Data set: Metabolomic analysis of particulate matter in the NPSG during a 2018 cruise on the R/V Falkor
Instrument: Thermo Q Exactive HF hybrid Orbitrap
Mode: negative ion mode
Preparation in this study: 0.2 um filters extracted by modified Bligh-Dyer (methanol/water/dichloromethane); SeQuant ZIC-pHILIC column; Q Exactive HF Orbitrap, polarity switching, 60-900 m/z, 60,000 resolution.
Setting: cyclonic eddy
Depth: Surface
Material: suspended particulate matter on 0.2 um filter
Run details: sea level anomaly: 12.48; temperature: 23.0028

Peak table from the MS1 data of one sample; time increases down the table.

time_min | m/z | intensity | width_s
20.79 | 808.060 | 4.7e5 | 15
20.79 | 227.315 | 3.2e5 | 15
20.79 | 60.947 | 2.5e5 | 33
20.79 | 80.964 | 2.2e5 | 13
20.79 | 564.797 | 2.1e5 | 11
20.81 | 315.902 | 3.9e5 | 10
20.81 | 60.957 | 2.7e5 | 5
20.81 | 821.721 | 2.6e5 | 7
20.81 | 803.245 | 2.1e5 | 5
20.81 | 198.078 | 1.7e5 | 6
20.81 | 146.071 | 1.6e5 | 10
20.81 | 180.932 | 1.4e5 | 6
20.82 | 694.764 | 6.1e5 | 6
20.82 | 315.402 | 5.7e5 | 6
20.82 | 168.961 | 2.9e5 | 20
20.82 | 177.077 | 2.8e5 | 20
20.82 | 189.078 | 2.8e5 | 7
20.82 | 75.008 | 2.7e5 | 10
20.82 | 111.019 | 2.7e5 | 11
20.82 | 96.008 | 2.6e5 | 5
20.82 | 138.030 | 2.5e5 | 6
20.82 | 146.035 | 2.5e5 | 8
20.82 | 173.046 | 2.4e5 | 5
20.82 | 89.013 | 2.3e5 | 5
20.82 | 99.019 | 2.2e5 | 5
20.82 | 114.018 | 2.1e5 | 6
20.84 | 694.265 | 3.4e5 | 35
20.84 | 61.017 | 3.3e5 | 5
20.84 | 261.918 | 2.7e5 | 17
20.84 | 222.915 | 1.5e5 | 12
20.85 | 409.855 | 6.0e5 | 29
20.85 | 186.078 | 3.9e5 | 7
20.85 | 747.790 | 3.2e5 | 26
20.85 | 369.386 | 2.4e5 | 15
20.85 | 311.882 | 1.8e5 | 8
20.85 | 273.925 | 1.8e5 | 8
20.87 | 135.944 | 6.0e5 | 13
20.87 | 568.303 | 3.3e5 | 16
20.87 | 795.404 | 1.9e5 | 6
20.87 | 272.901 | 1.5e5 | 7
20.88 | 60.869 | 4.8e5 | 6
20.88 | 717.446 | 4.1e5 | 9
20.88 | 702.097 | 3.3e5 | 28
20.88 | 416.899 | 2.4e5 | 5
20.89 | 61.036 | 2.2e5 | 23
20.89 | 523.820 | 2.0e5 | 14
20.91 | 548.827 | 5.0e5 | 18
20.91 | 629.777 | 2.5e5 | 5
20.91 | 81.014 | 1.8e5 | 11
20.92 | 283.912 | 3.3e5 | 18
20.92 | 556.807 | 2.5e5 | 11
20.92 | 173.046 | 2.4e5 | 11
20.92 | 157.123 | 2.1e5 | 19
20.94 | 833.747 | 4.5e5 | 6
20.94 | 711.434 | 3.9e5 | 16
20.94 | 780.731 | 2.9e5 | 7
20.94 | 166.061 | 1.8e5 | 9
20.95 | 343.897 | 4.4e5 | 29
20.95 | 825.395 | 4.4e5 | 18
20.97 | 243.919 | 3.9e5 | 11
20.97 | 724.423 | 3.4e5 | 7
20.97 | 653.794 | 2.9e5 | 31
20.97 | 61.017 | 2.2e5 | 4
20.98 | 171.960 | 5.0e5 | 55
20.98 | 187.955 | 2.0e5 | 13
21.00 | 111.055 | 5.6e5 | 9
21.00 | 121.040 | 5.5e5 | 7
21.00 | 697.108 | 5.0e5 | 6
21.00 | 147.067 | 4.2e5 | 16
21.00 | 189.078 | 3.9e5 | 13
21.00 | 800.729 | 3.9e5 | 26
21.00 | 137.035 | 3.5e5 | 36
21.00 | 187.062 | 3.4e5 | 21
21.00 | 90.009 | 3.3e5 | 30
21.00 | 144.056 | 3.3e5 | 15
21.00 | 116.024 | 2.9e5 | 8
21.00 | 133.040 | 2.9e5 | 24
21.00 | 164.046 | 2.8e5 | 16
21.00 | 186.078 | 2.7e5 | 11
21.00 | 172.062 | 2.6e5 | 10
21.00 | 545.820 | 2.5e5 | 16
21.00 | 198.078 | 2.2e5 | 8
21.00 | 190.073 | 1.9e5 | 5
21.01 | 817.398 | 5.3e5 | 16
21.01 | 838.392 | 5.3e5 | 5
21.01 | 878.210 | 4.7e5 | 11
21.01 | 485.854 | 4.2e5 | 43
21.01 | 667.284 | 4.2e5 | 6
21.01 | 822.754 | 3.4e5 | 18
21.01 | 757.749 | 3.4e5 | 30
21.01 | 843.381 | 3.2e5 | 15
21.01 | 101.034 | 2.0e5 | 10
21.01 | 180.925 | 1.9e5 | 10
21.01 | 115.039 | 1.8e5 | 9
21.03 | 738.114 | 3.3e5 | 5
21.03 | 682.125 | 3.3e5 | 7
21.03 | 710.118 | 3.3e5 | 22
21.03 | 237.932 | 2.8e5 | 41
21.03 | 135.055 | 2.3e5 | 11
21.04 | 720.268 | 3.9e5 | 5
21.04 | 102.989 | 3.8e5 | 19
21.04 | 747.747 | 2.7e5 | 7
21.04 | 216.089 | 2.5e5 | 10
21.04 | 697.282 | 2.2e5 | 7
21.04 | 114.019 | 2.0e5 | 10
21.06 | 204.970 | 4.4e5 | 26
21.06 | 81.990 | 3.7e5 | 43
21.06 | 177.946 | 3.4e5 | 50
21.06 | 750.763 | 2.4e5 | 5
21.09 | 349.390 | 3.3e5 | 18
21.09 | 503.825 | 2.4e5 | 10
21.09 | 185.975 | 2.4e5 | 81
21.09 | 185.971 | 2.4e5 | 9
21.10 | 790.074 | 5.4e5 | 32
21.10 | 602.307 | 4.3e5 | 50
21.10 | 717.445 | 3.2e5 | 6
21.10 | 387.878 | 2.9e5 | 4
21.10 | 75.008 | 2.6e5 | 6
21.10 | 291.896 | 2.4e5 | 8
21.10 | 152.046 | 2.1e5 | 10
21.10 | 99.005 | 1.8e5 | 6
21.12 | 800.771 | 4.8e5 | 13
21.12 | 227.312 | 3.8e5 | 23
21.12 | 375.376 | 2.6e5 | 26
21.13 | 139.993 | 5.6e5 | 35
21.13 | 805.737 | 4.0e5 | 13
21.13 | 376.371 | 3.8e5 | 23
21.13 | 76.987 | 2.4e5 | 6
21.14 | 610.825 | 4.9e5 | 4
21.14 | 515.852 | 3.3e5 | 4
21.14 | 87.044 | 1.7e5 | 8
21.16 | 752.759 | 6.5e5 | 35
21.16 | 789.739 | 6.4e5 | 43
21.16 | 574.820 | 6.0e5 | 50
21.16 | 694.807 | 5.3e5 | 15
21.16 | 795.408 | 4.4e5 | 5
21.16 | 702.793 | 3.9e5 | 33
21.16 | 761.254 | 3.6e5 | 34
21.16 | 644.299 | 3.3e5 | 6
21.16 | 808.759 | 2.5e5 | 11
21.16 | 416.899 | 2.3e5 | 19
21.16 | 230.928 | 2.2e5 | 10
21.16 | 255.233 | 1.8e5 | 9
21.17 | 705.799 | 5.6e5 | 26
21.17 | 747.789 | 4.3e5 | 22
21.17 | 462.869 | 4.0e5 | 19
21.17 | 315.902 | 3.8e5 | 23
21.17 | 87.008 | 2.3e5 | 26
21.17 | 96.008 | 2.1e5 | 14
21.19 | 145.978 | 5.7e5 | 48
21.19 | 825.394 | 5.3e5 | 4
21.19 | 789.779 | 2.6e5 | 27
21.19 | 187.955 | 2.5e5 | 26
21.19 | 273.925 | 2.2e5 | 13
21.19 | 110.043 | 1.9e5 | 5
21.19 | 591.317 | 1.4e5 | 7
21.20 | 277.925 | 5.4e5 | 62
21.20 | 711.434 | 5.4e5 | 11
21.20 | 689.453 | 5.2e5 | 19
21.20 | 682.125 | 2.9e5 | 6
21.20 | 139.050 | 2.6e5 | 7
21.20 | 687.281 | 2.4e5 | 12
21.22 | 739.429 | 4.6e5 | 14
21.22 | 588.799 | 2.8e5 | 19
21.22 | 160.051 | 2.7e5 | 19
21.22 | 246.904 | 1.8e5 | 6
21.23 | 335.398 | 4.4e5 | 33
21.23 | 803.405 | 3.9e5 | 11
21.23 | 622.317 | 3.1e5 | 9
21.23 | 697.780 | 2.8e5 | 8
21.23 | 547.327 | 2.4e5 | 7
21.23 | 253.927 | 2.4e5 | 8
21.23 | 207.953 | 2.0e5 | 15
21.25 | 730.783 | 3.2e5 | 6
21.26 | 124.982 | 4.1e5 | 54
21.26 | 146.979 | 3.9e5 | 39
21.26 | 602.807 | 3.7e5 | 27
21.26 | 288.964 | 3.3e5 | 28
21.26 | 689.100 | 2.3e5 | 5
21.26 | 838.726 | 2.2e5 | 8
21.28 | 684.109 | 6.8e5 | 5
21.28 | 767.749 | 6.5e5 | 8
21.28 | 855.725 | 5.7e5 | 31
21.28 | 399.884 | 5.0e5 | 17
21.28 | 865.372 | 3.7e5 | 32
21.28 | 589.832 | 3.7e5 | 22
21.28 | 774.752 | 3.5e5 | 9
21.28 | 312.876 | 3.4e5 | 16
21.28 | 750.264 | 3.0e5 | 15
21.28 | 354.936 | 2.7e5 | 24
21.28 | 736.799 | 2.5e5 | 8
21.28 | 545.820 | 2.5e5 | 15
21.28 | 708.771 | 2.3e5 | 4
21.29 | 508.850 | 6.2e5 | 13
21.29 | 760.094 | 4.7e5 | 27
21.29 | 860.382 | 4.4e5 | 26
21.29 | 747.748 | 4.3e5 | 5
21.29 | 246.942 | 4.2e5 | 29
21.29 | 458.833 | 2.5e5 | 25
21.31 | 697.107 | 7.0e5 | 6
21.31 | 381.880 | 5.8e5 | 7
21.31 | 593.809 | 5.3e5 | 16
21.31 | 699.774 | 5.2e5 | 23
21.31 | 227.310 | 3.9e5 | 15
21.31 | 614.302 | 3.7e5 | 27
21.31 | 313.918 | 3.4e5 | 72
21.31 | 179.986 | 2.4e5 | 33
21.32 | 674.769 | 4.9e5 | 19
21.32 | 157.051 | 4.3e5 | 13
21.32 | 159.067 | 3.5e5 | 14
21.32 | 73.028 | 1.8e5 | 11
21.32 | 129.055 | 1.8e5 | 9
21.32 | 460.901 | 1.7e5 | 15
21.34 | 193.073 | 2.8e5 | 4
21.34 | 152.046 | 2.3e5 | 6
21.34 | 273.954 | 2.2e5 | 24
21.35 | 769.771 | 5.3e5 | 12
21.35 | 768.740 | 4.4e5 | 16
21.35 | 189.078 | 3.6e5 | 19
21.35 | 409.382 | 2.6e5 | 18
21.35 | 805.738 | 2.5e5 | 14
21.35 | 60.947 | 2.4e5 | 19
21.35 | 378.906 | 2.3e5 | 22
21.35 | 395.372 | 2.1e5 | 7
21.37 | 124.051 | 6.1e5 | 8
21.37 | 646.791 | 6.0e5 | 25
21.37 | 817.398 | 5.5e5 | 7
21.37 | 738.114 | 5.5e5 | 21
21.37 | 704.108 | 5.3e5 | 42
21.37 | 71.982 | 5.3e5 | 6
21.37 | 822.755 | 4.3e5 | 25
21.37 | 676.113 | 3.6e5 | 20
21.37 | 310.935 | 3.5e5 | 28
21.37 | 177.077 | 3.3e5 | 7
21.37 | 740.262 | 2.6e5 | 13
21.37 | 202.073 | 2.5e5 | 10
21.37 | 270.921 | 2.5e5 | 35
21.37 | 116.024 | 2.2e5 | 16
21.37 | 393.876 | 2.1e5 | 10
21.37 | 164.955 | 1.9e5 | 11
21.38 | 376.869 | 5.1e5 | 11
21.38 | 838.392 | 3.9e5 | 14
21.38 | 114.935 | 2.3e5 | 14
21.39 | 514.819 | 3.4e5 | 23
21.39 | 682.787 | 3.4e5 | 7
21.39 | 653.794 | 3.1e5 | 16
21.39 | 246.930 | 2.2e5 | 13
21.41 | 873.379 | 5.8e5 | 9
21.41 | 356.399 | 4.2e5 | 14
21.41 | 710.116 | 3.9e5 | 23
21.41 | 720.768 | 3.7e5 | 32
21.41 | 644.300 | 3.4e5 | 5
21.41 | 697.441 | 3.2e5 | 8
21.41 | 800.732 | 3.1e5 | 10
21.41 | 342.883 | 2.9e5 | 7
21.41 | 629.776 | 2.1e5 | 7
21.41 | 246.904 | 2.1e5 | 10
21.41 | 115.039 | 1.8e5 | 6
21.42 | 548.828 | 6.9e5 | 32
21.42 | 508.836 | 6.4e5 | 60
21.42 | 719.430 | 5.7e5 | 20
21.42 | 641.282 | 5.5e5 | 7
21.42 | 101.988 | 5.3e5 | 26
21.42 | 821.721 | 3.5e5 | 28
21.42 | 651.784 | 3.4e5 | 20
21.42 | 450.843 | 3.1e5 | 16
21.42 | 757.749 | 3.0e5 | 20
21.42 | 716.757 | 2.4e5 | 9
21.42 | 180.958 | 2.4e5 | 15
21.42 | 387.879 | 2.3e5 | 6
21.42 | 364.874 | 2.3e5 | 8
21.44 | 500.825 | 6.1e5 | 11
21.44 | 833.745 | 4.9e5 | 30
21.44 | 878.710 | 4.8e5 | 7
21.44 | 717.447 | 4.4e5 | 15
21.44 | 692.782 | 4.3e5 | 46
21.44 | 708.272 | 4.2e5 | 21
21.44 | 704.768 | 4.1e5 | 22
21.44 | 284.899 | 4.1e5 | 12
21.44 | 523.859 | 3.9e5 | 25
21.44 | 61.017 | 3.3e5 | 4
21.44 | 681.754 | 3.1e5 | 12
21.44 | 327.904 | 2.7e5 | 14
21.44 | 255.233 | 2.0e5 | 7
21.45 | 885.695 | 4.6e5 | 18
21.45 | 90.009 | 3.9e5 | 19
21.45 | 283.912 | 3.6e5 | 6
21.45 | 293.920 | 3.5e5 | 28
21.45 | 803.405 | 3.3e5 | 9
21.45 | 217.939 | 2.1e5 | 7
21.45 | 173.046 | 2.0e5 | 6
21.47 | 61.115 | 6.9e5 | 10
21.47 | 60.870 | 6.0e5 | 10
21.47 | 409.357 | 6.0e5 | 16
21.47 | 527.832 | 4.9e5 | 24
21.47 | 227.948 | 2.8e5 | 25
21.47 | 363.860 | 1.8e5 | 13
21.47 | 253.927 | 1.7e5 | 6
21.48 | 130.040 | 6.6e5 | 4
21.48 | 674.269 | 5.0e5 | 17
21.48 | 568.304 | 4.3e5 | 9
21.48 | 336.890 | 3.8e5 | 15
21.48 | 349.884 | 3.7e5 | 13
21.48 | 164.046 | 3.3e5 | 13
21.48 | 187.062 | 3.0e5 | 7
21.48 | 462.851 | 2.7e5 | 17
21.48 | 303.902 | 2.7e5 | 4
21.48 | 161.046 | 2.4e5 | 4
21.48 | 140.046 | 2.2e5 | 4
21.48 | 375.376 | 2.1e5 | 5
21.48 | 394.929 | 2.0e5 | 13
21.48 | 87.044 | 1.8e5 | 7
21.48 | 112.984 | 1.7e5 | 6
21.48 | 101.034 | 1.6e5 | 5
21.48 | 157.123 | 1.4e5 | 9
21.50 | 794.730 | 6.1e5 | 18
21.50 | 727.782 | 5.9e5 | 11
21.50 | 694.765 | 5.5e5 | 16
21.50 | 702.097 | 4.3e5 | 8
21.50 | 186.078 | 3.0e5 | 19
21.50 | 588.300 | 2.7e5 | 19
21.50 | 272.941 | 2.3e5 | 19
21.50 | 160.051 | 2.3e5 | 6
21.50 | 138.066 | 2.2e5 | 6
21.50 | 73.028 | 1.4e5 | 4
21.53 | 99.019 | 3.1e5 | 10
21.57 | 72.992 | 5.2e5 | 4
